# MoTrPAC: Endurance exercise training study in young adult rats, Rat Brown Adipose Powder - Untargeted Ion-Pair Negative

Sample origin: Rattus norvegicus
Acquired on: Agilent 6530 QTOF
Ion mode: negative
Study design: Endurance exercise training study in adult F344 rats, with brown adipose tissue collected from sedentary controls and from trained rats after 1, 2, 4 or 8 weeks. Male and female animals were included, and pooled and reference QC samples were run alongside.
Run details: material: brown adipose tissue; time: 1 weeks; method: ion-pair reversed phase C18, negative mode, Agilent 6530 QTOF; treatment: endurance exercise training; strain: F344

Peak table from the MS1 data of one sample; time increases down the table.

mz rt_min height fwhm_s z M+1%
599.273 2.40 3.6e3 5 - -
576.282 2.40 3.6e3 5 - -
1060.499 2.40 3.4e3 5 - -
883.435 2.40 3.3e3 5 - -
842.372 2.40 3.2e3 7 - -
752.344 2.40 3.2e3 6 - -
295.205 2.40 3.1e3 5 - -
451.204 2.40 3.1e3 6 - -
432.032 2.40 3.1e3 8 - -
380.130 2.40 3.0e3 5 - -
613.311 2.40 2.9e3 6 - -
375.120 2.40 2.8e3 11 - -
588.316 2.40 2.7e3 6 - -
687.288 2.40 2.5e3 6 - -
458.230 2.40 2.5e3 5 - -
1066.521 2.40 2.4e3 4 - -
381.136 2.40 2.4e3 6 - -
983.408 2.40 2.4e3 5 - -
457.126 2.40 2.3e3 11 - -
1042.529 2.40 2.3e3 4 - -
848.299 2.40 2.3e3 5 - -
535.206 2.40 2.3e3 7 - -
681.274 2.40 2.3e3 8 - -
628.171 2.40 2.2e3 7 - -
447.172 2.42 1.2e4 21 - -
612.202 2.42 1.0e4 10 1 28
423.083 2.42 9.5e3 10 1 29
270.005 2.42 9.1e3 12 1 28
396.139 2.42 8.9e3 11 1 26
132.924 2.42 8.4e3 14 - -
570.141 2.42 7.0e3 10 1 37
371.188 2.42 6.9e3 10 - -
535.110 2.42 5.3e3 12 - -
677.255 2.42 5.1e3 7 - -
659.286 2.42 4.7e3 8 - -
606.183 2.42 4.6e3 8 1 38
118.929 2.42 4.2e3 14 - -
288.181 2.42 3.8e3 7 - -
595.231 2.42 3.5e3 11 - -
549.215 2.42 3.5e3 9 - -
534.213 2.42 3.4e3 9 - -
308.047 2.42 3.4e3 23 - -
714.247 2.42 3.2e3 8 - -
111.021 2.42 3.1e3 13 - -
761.257 2.42 3.1e3 7 1 68
527.196 2.42 2.9e3 7 - -
368.077 2.42 2.7e3 15 - -
758.361 2.42 2.6e3 5 - -
912.336 2.42 2.6e3 7 - -
696.274 2.42 2.6e3 8 - -
558.163 2.42 2.5e3 5 - -
918.354 2.42 2.5e3 7 - -
563.165 2.42 2.5e3 7 - -
312.069 2.42 2.4e3 21 - -
609.196 2.42 2.2e3 5 - -
702.290 2.42 2.2e3 8 - -
215.065 2.43 9.5e3 11 - -
114.934 2.43 7.4e3 16 - -
100.934 2.43 5.6e3 15 - -
246.028 2.43 5.2e3 24 - -
676.233 2.43 4.8e3 12 - -
465.146 2.43 4.6e3 11 - -
759.260 2.43 4.2e3 7 - -
670.215 2.43 3.0e3 13 - -
547.150 2.43 2.7e3 18 - -
213.094 2.43 2.5e3 21 - -
456.120 2.43 2.5e3 6 - -
519.039 2.43 2.3e3 16 - -
758.237 2.43 2.3e3 18 - -
375.009 2.43 2.3e3 6 - -
388.052 2.45 1.1e4 23 - -
541.129 2.45 9.4e3 21 - -
617.114 2.45 5.2e3 17 - -
543.126 2.45 4.7e3 15 - -
110.025 2.45 4.6e3 11 - -
599.141 2.45 4.2e3 22 - -
499.069 2.45 4.0e3 16 - -
345.992 2.45 3.3e3 21 - -
487.131 2.45 2.7e3 6 - -
670.118 2.45 2.7e3 15 - -
625.200 2.45 2.7e3 11 - -
776.211 2.45 2.5e3 14 - -
478.141 2.45 2.4e3 14 - -
376.098 2.47 8.7e3 25 - -
470.056 2.47 8.1e3 22 - -
623.133 2.47 5.7e3 18 - -
517.139 2.47 5.2e3 16 - -
390.049 2.47 3.9e3 18 - -
472.053 2.47 3.4e3 11 - -
303.943 2.47 3.2e3 24 - -
634.062 2.47 2.8e3 8 - -
565.146 2.47 2.7e3 5 - -
430.078 2.47 2.6e3 15 - -
647.159 2.47 2.5e3 6 - -
199.852 2.47 2.5e3 7 - -
472.125 2.47 2.4e3 12 - -
466.034 2.47 2.3e3 27 - -
717.092 2.47 2.3e3 13 - -
359.003 2.48 8.2e3 10 1 21
325.065 2.48 7.1e3 8 - -
546.041 2.48 5.4e3 12 1 33
464.037 2.48 5.4e3 18 - -
552.058 2.48 5.3e3 12 - -
446.066 2.48 4.7e3 23 - -
458.101 2.48 4.0e3 7 - -
506.021 2.48 2.8e3 14 - -
371.083 2.48 2.7e3 26 - -
385.947 2.48 2.5e3 8 - -
781.123 2.48 2.5e3 4 - -
641.129 2.48 2.4e3 4 - -
452.083 2.50 1.1e4 10 1 24
534.084 2.50 7.5e3 8 - -
628.044 2.50 4.7e3 9 - -
412.068 2.50 3.7e3 11 - -
494.073 2.50 3.5e3 7 - -
401.052 2.50 3.4e3 6 - -
570.056 2.50 3.3e3 9 - -
610.071 2.50 3.2e3 7 - -
710.046 2.50 3.1e3 8 - -
488.051 2.50 3.0e3 8 - -
427.997 2.50 2.9e3 5 - -
648.014 2.50 2.8e3 5 - -
616.087 2.50 2.8e3 7 - -
441.006 2.50 2.5e3 7 - -
576.074 2.50 2.5e3 10 - -
588.026 2.50 2.4e3 7 - -
367.973 2.50 2.3e3 12 - -
630.039 2.50 2.3e3 9 - -
528.069 2.52 3.9e3 9 1 34
467.951 2.52 2.9e3 9 - -
449.978 2.52 2.6e3 13 - -
287.161 2.52 2.3e3 10 - -
143.992 2.53 4.2e3 11 - -
394.962 2.53 3.5e3 19 - -
223.021 2.53 2.7e3 16 - -
557.973 2.53 2.4e3 12 - -
656.950 2.55 3.3e3 15 - -
435.962 2.55 2.7e3 9 - -
738.954 2.55 2.5e3 7 - -
158.939 2.57 8.8e3 24 - -
638.973 2.57 5.2e3 14 - -
400.979 2.57 4.4e3 18 - -
318.975 2.57 4.1e3 18 - -
305.023 2.57 4.0e3 16 - -
576.942 2.57 4.0e3 8 - -
545.014 2.57 3.9e3 15 - -
291.989 2.57 2.9e3 25 - -
720.974 2.57 2.9e3 13 1 39
478.982 2.57 2.4e3 15 - -
480.985 2.58 9.1e3 15 1 25
474.968 2.58 9.1e3 18 1 26
556.971 2.58 8.6e3 15 - -
392.965 2.58 8.3e3 19 - -
316.979 2.58 7.6e3 22 - -
592.939 2.58 3.0e3 17 - -
529.921 2.58 2.3e3 21 - -
232.870 2.60 5.2e3 18 - -
558.967 2.60 4.3e3 16 1 28
492.945 2.60 3.9e3 19 - -
296.900 2.60 3.7e3 16 - -
505.001 2.60 3.6e3 15 - -
440.969 2.60 3.0e3 20 - -
632.956 2.60 2.8e3 13 - -
614.921 2.60 2.2e3 12 - -
532.925 2.62 3.1e3 17 - -
472.864 2.62 2.9e3 15 - -
621.002 2.62 2.9e3 14 - -
511.952 2.62 2.7e3 17 - -
640.968 2.62 2.5e3 11 - -
435.966 2.62 2.5e3 15 - -
587.002 2.62 2.4e3 8 - -
235.979 2.62 2.3e3 14 - -
610.908 2.62 2.2e3 14 - -
456.995 2.63 6.7e3 17 - -
422.998 2.63 6.2e3 18 - -
498.982 2.63 5.9e3 16 - -
538.999 2.63 5.8e3 14 - -
416.978 2.63 4.9e3 16 - -
476.964 2.63 4.4e3 18 - -
580.986 2.63 4.2e3 13 - -
510.935 2.63 3.3e3 16 - -
554.871 2.63 3.1e3 11 1 43
396.876 2.63 3.0e3 17 - -
732.931 2.63 2.7e3 12 - -
550.888 2.63 2.5e3 18 - -
314.873 2.63 2.3e3 19 - -
398.982 2.65 9.4e3 19 - -
463.012 2.65 9.1e3 15 - -
374.993 2.65 9.0e3 21 1 15
236.972 2.65 7.9e3 20 - -
516.955 2.65 6.6e3 15 1 27
576.939 2.65 4.0e3 12 1 38
598.957 2.65 3.9e3 14 - -
562.987 2.65 3.8e3 15 - -
714.960 2.65 3.1e3 10 - -
494.937 2.65 2.9e3 15 - -
658.942 2.65 2.9e3 14 - -
267.935 2.65 2.8e3 17 - -
616.923 2.65 2.7e3 15 1 63
412.933 2.65 2.6e3 21 - -
